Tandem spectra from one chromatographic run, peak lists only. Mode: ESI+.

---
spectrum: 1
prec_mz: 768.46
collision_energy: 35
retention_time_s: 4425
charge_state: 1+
productMz: [219.16, 234.64, 236.22, 251.16, 252.21, 263.03, 264.11, 279.12, 294.90, 295.75, 368.24, 395.79, 410.78, 435.35, 439.74, 587.45, 637.46, 709.38, 710.05, 733.30, 735.08, 751.71]
rel: [23, 45, 43, 52, 19, 36, 100, 41, 22, 20, 28, 18, 21, 29, 51, 18, 23, 28, 19, 27, 19, 26]

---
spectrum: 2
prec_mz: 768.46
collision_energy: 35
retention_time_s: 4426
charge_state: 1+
productMz: [234.89, 251.09, 263.10, 264.18, 279.06, 279.99, 295.93, 307.06, 323.19, 324.11, 366.97, 367.99, 411.10, 456.19, 467.55, 543.86, 570.09, 641.16, 733.04, 734.01, 750.88, 751.55]
rel: [48, 36, 86, 48, 78, 32, 28, 39, 46, 45, 51, 70, 66, 29, 35, 33, 43, 38, 33, 43, 42, 100]

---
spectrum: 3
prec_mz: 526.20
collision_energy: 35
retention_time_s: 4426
productMz: [184.88, 268.53, 274.47, 287.45, 296.16, 324.32, 331.32, 352.16, 353.10, 354.24, 355.01, 371.27, 392.48, 399.56, 400.43, 433.44, 445.60, 452.18, 466.28, 468.26, 494.46, 508.10]
rel: [34, 26, 35, 34, 29, 31, 48, 46, 38, 49, 76, 26, 81, 64, 65, 29, 83, 34, 29, 100, 32, 97]

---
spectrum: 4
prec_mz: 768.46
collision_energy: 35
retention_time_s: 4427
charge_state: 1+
productMz: [218.63, 235.12, 235.94, 264.15, 265.22, 278.96, 280.37, 281.25, 296.02, 352.34, 368.62, 384.83, 412.32, 457.16, 486.19, 501.09, 568.54, 640.30, 662.96, 694.55, 732.46, 734.93]
rel: [60, 57, 77, 32, 39, 53, 39, 39, 49, 31, 89, 32, 32, 59, 31, 51, 37, 45, 32, 48, 35, 100]

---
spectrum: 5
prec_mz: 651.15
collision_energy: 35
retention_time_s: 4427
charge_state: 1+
productMz: [271.07, 272.10, 313.32, 314.30, 397.36, 399.74, 400.35, 403.81, 434.14, 475.19, 476.20, 502.19, 519.00, 520.07, 525.20, 536.28, 566.09, 570.75, 608.10, 630.43, 633.60, 634.40]
rel: [86, 84, 2, 3, 2, 2, 2, 2, 6, 3, 4, 4, 22, 100, 2, 3, 10, 2, 2, 2, 5, 3]

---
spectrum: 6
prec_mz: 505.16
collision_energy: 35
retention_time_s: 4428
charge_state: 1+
productMz: [178.95, 227.24, 253.02, 254.03, 271.19, 289.32, 301.09, 309.40, 323.24, 344.94, 363.08, 368.11, 381.25, 389.09, 395.85, 407.35, 431.25, 433.44, 447.30, 459.04, 469.35, 487.20]
rel: [9, 9, 95, 10, 7, 9, 100, 10, 6, 11, 14, 7, 7, 6, 11, 8, 19, 6, 14, 13, 14, 71]

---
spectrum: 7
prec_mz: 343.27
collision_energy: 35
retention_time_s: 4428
productMz: [283.09, 307.14, 314.40, 315.49, 325.21]
rel: [1, 4, 5, 3, 100]

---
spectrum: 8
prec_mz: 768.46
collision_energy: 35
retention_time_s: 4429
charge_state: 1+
productMz: [250.69, 253.00, 256.98, 263.07, 265.01, 278.89, 280.77, 308.94, 323.31, 367.95, 439.61, 455.23, 499.16, 586.32, 639.25, 640.09, 662.18, 664.42, 695.73, 727.41, 734.74, 752.78]
rel: [75, 34, 29, 29, 81, 100, 24, 32, 58, 37, 30, 28, 43, 30, 35, 25, 29, 62, 72, 26, 79, 57]

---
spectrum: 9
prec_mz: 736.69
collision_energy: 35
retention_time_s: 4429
productMz: [251.11, 271.20, 359.24, 382.41, 401.30, 410.43, 469.48, 470.58, 474.47, 519.08, 523.28, 548.89, 590.33, 609.18, 648.35, 650.29, 654.90, 659.69, 708.66, 711.75, 718.43, 719.69]
rel: [24, 100, 27, 23, 37, 30, 23, 40, 44, 53, 24, 20, 55, 26, 39, 28, 22, 58, 27, 68, 79, 72]

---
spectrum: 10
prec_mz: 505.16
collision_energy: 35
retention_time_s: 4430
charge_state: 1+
productMz: [149.09, 191.25, 210.96, 214.78, 253.14, 283.29, 289.21, 299.16, 300.94, 301.61, 310.51, 311.42, 313.08, 343.23, 417.51, 433.24, 445.13, 449.21, 469.06, 469.89, 486.59, 487.32]
rel: [16, 6, 6, 6, 100, 11, 7, 6, 43, 7, 8, 9, 6, 8, 11, 9, 27, 8, 8, 8, 7, 59]

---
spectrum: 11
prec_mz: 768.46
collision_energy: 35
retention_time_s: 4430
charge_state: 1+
productMz: [235.42, 236.06, 250.87, 252.16, 263.01, 264.40, 278.78, 281.00, 353.28, 367.56, 411.09, 424.90, 455.12, 456.78, 505.90, 586.94, 602.10, 609.00, 681.18, 734.28, 734.95, 752.23]
rel: [57, 31, 33, 32, 85, 55, 57, 45, 34, 50, 46, 49, 50, 79, 47, 29, 37, 37, 30, 100, 67, 58]

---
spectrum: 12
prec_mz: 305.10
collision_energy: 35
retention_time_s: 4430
productMz: [203.02, 287.12]
rel: [100, 4]

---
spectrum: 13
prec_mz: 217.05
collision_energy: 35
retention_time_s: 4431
productMz: [116.98, 144.96, 160.99, 171.00, 173.02, 189.07, 199.13, 201.96, 217.05]
rel: [2, 2, 2, 1, 14, 4, 4, 100, 1]

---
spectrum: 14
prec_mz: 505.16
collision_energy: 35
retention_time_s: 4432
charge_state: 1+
productMz: [149.06, 253.16, 283.25, 287.13, 301.17, 323.20, 345.17, 349.16, 387.36, 400.59, 401.34, 405.33, 419.38, 431.30, 442.04, 444.16, 445.11, 459.37, 468.87, 487.20, 488.18, 490.22]
rel: [10, 69, 8, 9, 54, 9, 17, 10, 11, 11, 9, 17, 8, 11, 9, 13, 26, 10, 8, 100, 16, 20]

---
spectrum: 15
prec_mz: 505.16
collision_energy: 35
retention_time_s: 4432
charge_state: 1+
productMz: [163.19, 253.03, 254.00, 258.48, 285.56, 300.94, 302.23, 312.22, 313.73, 320.24, 340.61, 373.48, 387.50, 442.89, 448.35, 460.31, 461.93, 470.66, 474.14, 483.70, 487.95, 488.57]
rel: [26, 100, 37, 20, 22, 34, 62, 40, 36, 24, 32, 28, 26, 26, 30, 24, 36, 28, 27, 21, 36, 55]

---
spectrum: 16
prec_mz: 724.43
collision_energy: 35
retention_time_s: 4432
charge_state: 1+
productMz: [206.95, 219.09, 234.93, 251.08, 262.86, 279.06, 294.86, 306.81, 321.14, 323.15, 339.02, 362.91, 365.02, 366.94, 382.52, 410.94, 426.76, 602.74, 646.65, 688.87, 697.27, 707.14]
rel: [18, 35, 100, 55, 38, 80, 18, 25, 53, 41, 34, 18, 17, 58, 21, 47, 30, 26, 16, 27, 33, 36]

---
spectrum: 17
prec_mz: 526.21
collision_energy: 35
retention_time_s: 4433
productMz: [169.03, 253.34, 256.18, 279.18, 281.15, 325.36, 332.67, 337.41, 338.37, 339.38, 354.35, 381.32, 386.44, 407.06, 443.45, 451.37, 466.44, 467.42, 502.29, 508.13, 509.36, 517.45]
rel: [26, 39, 23, 25, 24, 37, 26, 34, 26, 46, 40, 42, 36, 24, 58, 27, 93, 81, 34, 100, 65, 41]

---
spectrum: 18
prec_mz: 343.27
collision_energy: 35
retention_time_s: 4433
productMz: [307.23, 314.41, 315.42, 325.16]
rel: [4, 4, 2, 100]

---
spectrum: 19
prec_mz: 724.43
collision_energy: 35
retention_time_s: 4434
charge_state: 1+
productMz: [207.09, 219.05, 235.06, 251.12, 263.07, 279.19, 294.79, 321.18, 322.92, 350.72, 364.96, 366.83, 393.39, 394.84, 411.06, 454.98, 457.22, 499.17, 602.85, 643.35, 688.58, 706.65]
rel: [41, 82, 100, 68, 89, 33, 22, 45, 32, 21, 12, 69, 15, 14, 38, 22, 16, 13, 16, 13, 57, 40]

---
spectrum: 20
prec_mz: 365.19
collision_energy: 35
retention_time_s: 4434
productMz: [105.00, 122.98, 147.03, 187.33, 201.10, 202.99, 240.64, 243.18, 250.99, 259.16, 263.52, 265.22, 275.07, 277.01, 291.37, 305.16, 319.08, 323.19, 329.40, 337.20, 347.08]
rel: [1, 100, 2, 1, 2, 3, 1, 39, 2, 1, 2, 2, 26, 3, 1, 3, 4, 1, 1, 2, 23]

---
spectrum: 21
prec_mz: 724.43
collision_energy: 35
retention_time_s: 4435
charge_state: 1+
productMz: [207.06, 218.99, 234.87, 235.93, 250.91, 263.15, 278.32, 279.26, 294.79, 306.88, 323.02, 349.43, 351.03, 351.85, 367.02, 395.70, 455.14, 499.03, 499.63, 659.29, 690.00, 706.35]
rel: [27, 15, 100, 13, 44, 34, 26, 14, 13, 13, 33, 12, 41, 19, 44, 15, 12, 15, 13, 17, 45, 13]

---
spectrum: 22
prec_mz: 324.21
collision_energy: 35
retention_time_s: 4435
productMz: [212.14, 268.14]
rel: [4, 100]

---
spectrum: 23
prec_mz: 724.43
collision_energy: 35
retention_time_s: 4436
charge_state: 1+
productMz: [207.01, 219.09, 235.10, 251.01, 263.12, 265.03, 278.91, 295.00, 306.96, 321.12, 323.10, 339.18, 350.79, 367.03, 394.64, 410.88, 439.01, 455.01, 569.42, 617.01, 688.83, 705.72]
rel: [26, 53, 55, 100, 67, 15, 44, 18, 21, 16, 47, 13, 19, 48, 11, 34, 16, 12, 11, 12, 55, 12]

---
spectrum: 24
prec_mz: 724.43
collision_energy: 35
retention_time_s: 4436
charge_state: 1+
productMz: [206.90, 234.94, 236.06, 250.97, 252.12, 263.07, 264.06, 278.07, 279.10, 280.04, 307.12, 309.26, 321.18, 323.11, 324.06, 350.72, 367.97, 393.25, 395.27, 410.87, 412.12, 688.92]
rel: [32, 100, 29, 71, 39, 45, 28, 22, 23, 35, 20, 24, 23, 54, 23, 31, 22, 23, 54, 48, 20, 80]

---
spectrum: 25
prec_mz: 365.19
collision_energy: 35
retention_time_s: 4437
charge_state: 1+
productMz: [116.98, 121.00, 122.86, 149.12, 176.97, 184.95, 199.17, 203.07, 219.07, 226.52, 243.19, 253.29, 267.14, 275.18, 277.11, 307.14, 319.17, 328.90, 346.48, 347.22]
rel: [1, 1, 100, 2, 1, 2, 1, 2, 1, 1, 34, 1, 2, 20, 4, 3, 2, 1, 3, 16]

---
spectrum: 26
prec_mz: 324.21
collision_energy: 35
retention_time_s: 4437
productMz: [212.06, 268.15]
rel: [4, 100]

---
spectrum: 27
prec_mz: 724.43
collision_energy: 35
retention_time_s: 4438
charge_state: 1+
productMz: [207.09, 218.84, 234.98, 236.06, 251.06, 262.99, 265.00, 278.85, 279.87, 295.16, 306.86, 322.99, 324.20, 350.77, 367.06, 368.22, 394.91, 410.99, 456.40, 499.15, 688.90, 689.84]
rel: [41, 39, 100, 24, 96, 62, 16, 96, 16, 25, 20, 56, 22, 20, 49, 17, 19, 24, 18, 17, 50, 47]

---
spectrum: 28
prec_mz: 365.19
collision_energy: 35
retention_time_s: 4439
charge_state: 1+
productMz: [122.94, 143.02, 184.99, 186.98, 203.03, 211.10, 243.14, 275.14, 276.44, 277.22, 291.37, 295.21, 303.01, 305.37, 307.04, 319.29, 321.29, 326.66, 329.28, 337.05, 346.51, 347.28]
rel: [100, 2, 1, 2, 3, 1, 32, 25, 1, 5, 2, 1, 2, 2, 2, 4, 2, 2, 2, 1, 5, 19]

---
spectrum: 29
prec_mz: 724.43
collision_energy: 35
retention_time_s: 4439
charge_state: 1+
productMz: [209.00, 235.00, 236.18, 251.17, 252.05, 253.04, 264.66, 267.20, 297.06, 353.06, 354.39, 361.59, 367.09, 369.11, 411.78, 458.01, 463.35, 503.15, 680.65, 685.24, 690.21, 708.37]
rel: [22, 100, 25, 17, 18, 25, 41, 34, 22, 17, 18, 18, 23, 24, 33, 19, 17, 17, 21, 19, 30, 29]

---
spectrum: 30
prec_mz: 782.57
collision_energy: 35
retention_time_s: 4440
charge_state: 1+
productMz: [257.40, 271.11, 341.54, 403.29, 423.26, 433.20, 501.30, 515.41, 519.10, 523.46, 553.58, 565.41, 612.88, 615.40, 623.59, 625.33, 636.82, 649.60, 651.13, 695.60, 751.17, 765.13]
rel: [8, 36, 6, 100, 10, 10, 18, 19, 44, 10, 7, 7, 5, 8, 5, 11, 10, 12, 73, 7, 9, 23]

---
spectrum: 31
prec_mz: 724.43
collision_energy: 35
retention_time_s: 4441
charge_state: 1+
productMz: [207.04, 209.21, 235.05, 236.99, 251.24, 252.17, 263.22, 264.16, 265.12, 278.79, 308.23, 339.30, 350.72, 374.45, 410.99, 413.21, 454.96, 457.46, 459.15, 496.69, 499.59, 690.90]
rel: [57, 28, 72, 39, 50, 42, 36, 46, 57, 46, 37, 44, 25, 26, 65, 33, 42, 29, 26, 30, 27, 100]

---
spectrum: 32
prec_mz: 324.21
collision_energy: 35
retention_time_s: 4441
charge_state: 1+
productMz: [212.14, 268.16, 306.24]
rel: [4, 100, 1]

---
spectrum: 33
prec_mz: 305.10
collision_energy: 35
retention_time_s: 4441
productMz: [203.00, 287.15]
rel: [100, 3]

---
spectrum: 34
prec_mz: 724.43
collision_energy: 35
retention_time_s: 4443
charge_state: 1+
productMz: [206.97, 235.07, 236.04, 237.07, 251.12, 252.25, 263.06, 264.92, 278.66, 280.97, 308.85, 323.06, 325.04, 352.48, 367.13, 395.73, 411.12, 413.56, 425.85, 555.13, 690.36, 708.14]
rel: [30, 62, 30, 31, 55, 25, 34, 39, 50, 28, 48, 28, 24, 55, 49, 27, 100, 28, 26, 31, 86, 26]

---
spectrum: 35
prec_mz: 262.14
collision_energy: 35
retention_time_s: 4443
productMz: [117.05, 144.99, 146.00, 160.09, 162.98, 164.09, 188.03, 202.06, 203.14, 206.02, 207.08, 243.15, 244.15, 246.06, 247.21, 248.22, 262.15]
rel: [1, 96, 54, 3, 56, 29, 1, 27, 12, 100, 1, 37, 30, 4, 65, 1, 10]

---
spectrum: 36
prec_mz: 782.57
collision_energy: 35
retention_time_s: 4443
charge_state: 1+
productMz: [270.96, 284.32, 403.29, 471.42, 499.16, 502.59, 503.50, 519.26, 521.54, 529.16, 530.36, 577.57, 595.60, 606.98, 634.30, 642.06, 651.10, 651.70, 716.39, 738.11, 755.84, 765.17]
rel: [29, 11, 36, 14, 9, 11, 8, 30, 13, 11, 12, 9, 11, 9, 9, 10, 100, 10, 8, 9, 10, 22]

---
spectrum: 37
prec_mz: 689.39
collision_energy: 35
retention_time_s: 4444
productMz: [210.88, 310.26, 357.61, 369.19, 395.41, 408.45, 429.25, 441.03, 483.28, 485.28, 491.38, 505.74, 513.09, 577.36, 605.26, 629.43, 645.08, 653.38, 659.44, 671.12, 672.05, 689.03]
rel: [11, 15, 9, 26, 13, 13, 10, 14, 11, 9, 20, 25, 10, 10, 12, 12, 25, 9, 12, 100, 15, 14]

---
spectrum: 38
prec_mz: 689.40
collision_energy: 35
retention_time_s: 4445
productMz: [241.32, 255.18, 265.12, 319.82, 325.15, 335.10, 419.19, 422.87, 446.27, 499.40, 501.50, 517.71, 525.30, 527.50, 529.09, 555.86, 585.60, 629.09, 639.50, 645.20, 670.53, 671.51]
rel: [45, 37, 30, 27, 28, 32, 22, 19, 20, 21, 27, 18, 34, 20, 38, 21, 20, 25, 20, 34, 51, 100]

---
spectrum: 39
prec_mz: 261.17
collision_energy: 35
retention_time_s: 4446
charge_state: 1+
productMz: [144.99, 146.03, 160.07, 161.07, 162.98, 164.05, 188.15, 202.09, 203.13, 206.04, 216.23, 232.17, 243.08, 244.07, 247.12]
rel: [75, 83, 3, 1, 48, 41, 1, 31, 8, 100, 2, 2, 21, 46, 70]

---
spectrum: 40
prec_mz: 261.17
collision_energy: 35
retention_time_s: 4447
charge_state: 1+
productMz: [145.01, 145.99, 160.05, 162.99, 164.03, 188.07, 202.02, 203.08, 206.01, 207.03, 216.20, 243.20, 244.15, 247.16, 248.06]
rel: [69, 93, 5, 42, 49, 2, 28, 11, 100, 2, 3, 13, 51, 69, 2]

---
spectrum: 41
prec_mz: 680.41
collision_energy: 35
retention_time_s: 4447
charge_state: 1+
productMz: [206.98, 219.02, 235.03, 250.97, 263.08, 277.09, 279.13, 294.32, 295.13, 306.70, 323.12, 350.72, 367.05, 382.81, 409.02, 411.02, 437.07, 573.05, 596.24, 606.31, 644.47, 645.07]
rel: [76, 96, 48, 80, 89, 33, 42, 21, 38, 33, 74, 38, 100, 21, 23, 31, 19, 24, 29, 24, 20, 68]

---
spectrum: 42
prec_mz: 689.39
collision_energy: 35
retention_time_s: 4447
productMz: [301.27, 307.31, 309.23, 411.24, 423.25, 439.02, 445.23, 509.38, 522.62, 557.33, 567.10, 581.58, 601.99, 603.16, 615.50, 617.75, 636.24, 638.97, 645.38, 653.69, 671.26, 675.25]
rel: [50, 50, 79, 70, 47, 34, 56, 38, 38, 44, 36, 36, 32, 55, 50, 40, 67, 37, 68, 38, 100, 92]

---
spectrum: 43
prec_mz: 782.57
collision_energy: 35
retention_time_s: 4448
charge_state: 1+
productMz: [271.10, 292.92, 374.84, 387.21, 403.27, 419.03, 435.40, 451.30, 477.52, 503.50, 516.70, 518.98, 521.64, 523.30, 563.15, 595.35, 620.26, 621.34, 648.98, 651.16, 751.60, 765.36]
rel: [12, 10, 7, 6, 100, 12, 9, 10, 31, 11, 7, 17, 9, 7, 7, 16, 6, 17, 9, 58, 8, 55]

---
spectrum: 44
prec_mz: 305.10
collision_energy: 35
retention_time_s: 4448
productMz: [202.99, 287.08]
rel: [100, 4]

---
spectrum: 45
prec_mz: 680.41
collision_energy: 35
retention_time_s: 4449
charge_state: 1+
productMz: [207.10, 218.93, 234.97, 251.00, 263.06, 278.83, 294.98, 306.87, 322.96, 324.86, 338.76, 350.75, 367.02, 382.73, 410.85, 454.84, 497.09, 620.17, 624.30, 644.30, 645.12, 662.22]
rel: [56, 45, 91, 100, 74, 50, 26, 31, 56, 20, 15, 25, 100, 19, 32, 51, 15, 13, 23, 47, 48, 18]

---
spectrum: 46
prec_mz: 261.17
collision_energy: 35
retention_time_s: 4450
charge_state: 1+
productMz: [117.08, 144.99, 146.03, 159.93, 163.01, 163.93, 188.01, 202.05, 203.24, 206.07, 216.18, 232.13, 243.20, 244.12, 247.07]
rel: [1, 100, 96, 2, 63, 59, 1, 20, 6, 70, 2, 1, 26, 59, 46]

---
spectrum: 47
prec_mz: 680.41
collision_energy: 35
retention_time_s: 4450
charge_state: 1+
productMz: [207.02, 218.99, 220.05, 235.09, 251.08, 252.12, 262.96, 264.10, 279.04, 286.09, 301.06, 322.79, 324.00, 367.01, 368.15, 549.18, 573.89, 595.16, 644.35, 645.21, 646.11, 663.16]
rel: [20, 11, 8, 14, 22, 12, 19, 17, 9, 9, 100, 19, 6, 31, 15, 53, 6, 6, 7, 16, 19, 9]

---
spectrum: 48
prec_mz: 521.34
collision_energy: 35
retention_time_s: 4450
productMz: [257.46, 261.08, 265.00, 270.28, 271.10, 272.04, 273.14, 283.24, 296.76, 309.66, 346.06, 351.57, 373.18, 385.18, 389.00, 414.85, 461.25, 463.37, 494.36, 496.39, 503.44, 504.30]
rel: [5, 100, 3, 5, 15, 7, 15, 3, 5, 3, 5, 3, 3, 3, 3, 5, 6, 5, 3, 3, 27, 5]

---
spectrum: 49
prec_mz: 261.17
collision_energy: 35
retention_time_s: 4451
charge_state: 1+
productMz: [145.01, 162.98, 243.14]
rel: [100, 58, 33]

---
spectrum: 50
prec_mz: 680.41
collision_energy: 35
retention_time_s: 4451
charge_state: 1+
productMz: [190.98, 207.03, 219.10, 234.99, 251.09, 262.99, 278.90, 294.58, 295.19, 306.90, 323.06, 338.68, 350.77, 366.90, 394.76, 411.05, 412.77, 426.57, 454.98, 573.00, 644.53, 645.17]
rel: [18, 68, 47, 72, 100, 60, 50, 19, 18, 23, 57, 26, 13, 83, 20, 25, 14, 14, 28, 16, 30, 44]

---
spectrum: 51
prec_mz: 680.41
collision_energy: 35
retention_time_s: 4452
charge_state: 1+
productMz: [207.04, 219.00, 220.08, 235.04, 251.04, 252.17, 262.96, 278.99, 286.07, 301.19, 323.19, 324.15, 338.77, 350.70, 367.06, 367.90, 455.21, 549.05, 644.96, 645.57, 646.19, 663.07]
rel: [30, 25, 11, 29, 38, 11, 20, 21, 11, 100, 21, 11, 14, 13, 33, 15, 14, 46, 24, 11, 20, 11]

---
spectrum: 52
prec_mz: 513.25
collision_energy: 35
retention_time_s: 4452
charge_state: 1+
productMz: [209.09, 251.25, 253.10, 309.41, 312.44, 367.03, 379.27, 381.30, 383.34, 387.18, 392.84, 413.32, 423.22, 425.22, 439.18, 453.37, 459.53, 467.43, 469.34, 477.39, 481.37, 495.32]
rel: [16, 13, 93, 9, 11, 12, 11, 14, 10, 9, 17, 9, 10, 10, 16, 19, 11, 12, 13, 10, 28, 100]

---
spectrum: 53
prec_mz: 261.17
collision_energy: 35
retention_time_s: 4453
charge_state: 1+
productMz: [145.01, 162.94, 243.05]
rel: [100, 63, 35]

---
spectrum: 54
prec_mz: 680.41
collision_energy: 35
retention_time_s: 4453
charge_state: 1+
productMz: [207.06, 218.96, 235.00, 251.10, 252.18, 262.97, 278.99, 279.97, 294.91, 301.11, 323.03, 324.09, 350.98, 367.00, 368.04, 411.04, 455.14, 549.10, 595.31, 644.77, 645.70, 663.23]
rel: [26, 22, 34, 44, 19, 34, 25, 7, 15, 100, 25, 7, 10, 30, 17, 13, 9, 41, 7, 30, 19, 7]

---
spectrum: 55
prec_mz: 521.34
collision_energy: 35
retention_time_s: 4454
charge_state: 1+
productMz: [163.30, 243.19, 244.24, 261.19, 271.25, 272.15, 273.12, 281.20, 300.98, 308.90, 331.66, 349.28, 387.12, 435.28, 447.40, 460.95, 463.33, 485.11, 486.30, 503.19, 503.88, 504.96]
rel: [2, 10, 2, 100, 8, 2, 8, 2, 2, 2, 3, 2, 3, 2, 2, 4, 4, 2, 3, 17, 4, 2]

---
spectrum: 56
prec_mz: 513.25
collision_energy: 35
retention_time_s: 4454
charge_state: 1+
productMz: [169.24, 253.07, 271.82, 283.13, 291.13, 309.22, 311.18, 318.97, 361.57, 365.36, 369.04, 393.09, 421.29, 423.26, 435.21, 453.42, 455.28, 458.26, 465.02, 477.08, 483.12, 495.44]
rel: [7, 100, 6, 6, 7, 12, 6, 6, 7, 9, 7, 9, 9, 10, 6, 20, 10, 5, 8, 16, 10, 47]

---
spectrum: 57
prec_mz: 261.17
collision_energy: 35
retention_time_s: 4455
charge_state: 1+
productMz: [144.98, 163.01, 243.12]
rel: [100, 60, 32]

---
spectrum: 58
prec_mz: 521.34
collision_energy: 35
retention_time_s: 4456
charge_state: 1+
productMz: [243.24, 260.53, 261.19, 271.13, 272.04, 273.13, 279.06, 296.58, 327.19, 328.54, 337.28, 338.74, 373.14, 435.07, 463.41, 475.19, 491.95, 498.70, 502.82, 503.46, 504.53, 521.08]
rel: [4, 3, 100, 15, 7, 7, 3, 4, 4, 3, 3, 3, 2, 4, 7, 8, 3, 2, 8, 16, 3, 3]

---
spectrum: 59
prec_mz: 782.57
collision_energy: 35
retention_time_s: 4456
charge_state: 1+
productMz: [275.34, 321.36, 343.12, 453.64, 472.56, 488.96, 502.51, 520.19, 521.63, 551.36, 566.21, 570.50, 590.29, 602.34, 619.67, 620.51, 621.20, 651.74, 722.58, 732.36, 740.18, 764.95]
rel: [21, 19, 20, 51, 29, 19, 65, 35, 63, 39, 39, 32, 36, 21, 100, 82, 28, 50, 21, 45, 57, 81]

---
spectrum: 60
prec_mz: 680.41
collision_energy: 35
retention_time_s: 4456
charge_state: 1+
productMz: [219.06, 219.85, 221.05, 234.90, 252.15, 253.05, 264.09, 265.04, 278.90, 301.13, 302.02, 322.98, 367.02, 368.09, 369.21, 411.19, 412.96, 414.41, 458.67, 550.25, 646.00, 646.83]
rel: [31, 33, 76, 68, 27, 47, 51, 39, 38, 64, 32, 56, 52, 52, 26, 33, 34, 26, 25, 74, 38, 100]

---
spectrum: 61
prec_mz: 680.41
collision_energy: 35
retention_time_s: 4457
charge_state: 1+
productMz: [209.13, 221.01, 234.95, 236.01, 251.00, 252.19, 253.09, 263.04, 265.07, 278.79, 280.18, 301.14, 302.12, 324.10, 366.90, 368.03, 369.01, 395.74, 549.77, 645.70, 646.81, 663.89]
rel: [40, 41, 46, 40, 52, 47, 58, 41, 26, 32, 28, 88, 63, 41, 61, 79, 26, 35, 56, 45, 100, 29]

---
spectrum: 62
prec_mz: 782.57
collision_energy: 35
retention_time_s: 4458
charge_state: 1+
productMz: [334.76, 356.32, 363.05, 406.49, 488.39, 502.37, 520.43, 571.25, 613.93, 620.14, 626.47, 646.37, 650.54, 659.94, 669.39, 670.40, 693.12, 695.54, 737.79, 747.06, 750.27, 764.25]
rel: [25, 30, 29, 25, 30, 83, 61, 66, 50, 38, 30, 72, 65, 62, 40, 32, 54, 47, 61, 43, 45, 100]

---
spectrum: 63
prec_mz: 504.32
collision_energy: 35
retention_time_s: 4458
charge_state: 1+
productMz: [209.23, 215.11, 216.95, 230.99, 233.28, 243.45, 251.12, 269.40, 282.44, 292.26, 298.10, 325.17, 328.35, 334.10, 369.13, 388.26, 412.26, 469.03, 469.77, 486.20, 486.88, 487.52]
rel: [9, 11, 9, 21, 25, 7, 9, 7, 15, 13, 11, 100, 24, 18, 9, 32, 11, 18, 10, 47, 60, 14]

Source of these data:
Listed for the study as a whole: Petroselinum crispum, blank sample
MS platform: LTQ-FT (Thermo Fisher Scientific)
Sample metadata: treatment: greenhouse grown, 15N labeled; cultivar: Paramount; tissue: shoot; organism: Petroselinum crispum
Project: LC-MS analysis of parsley
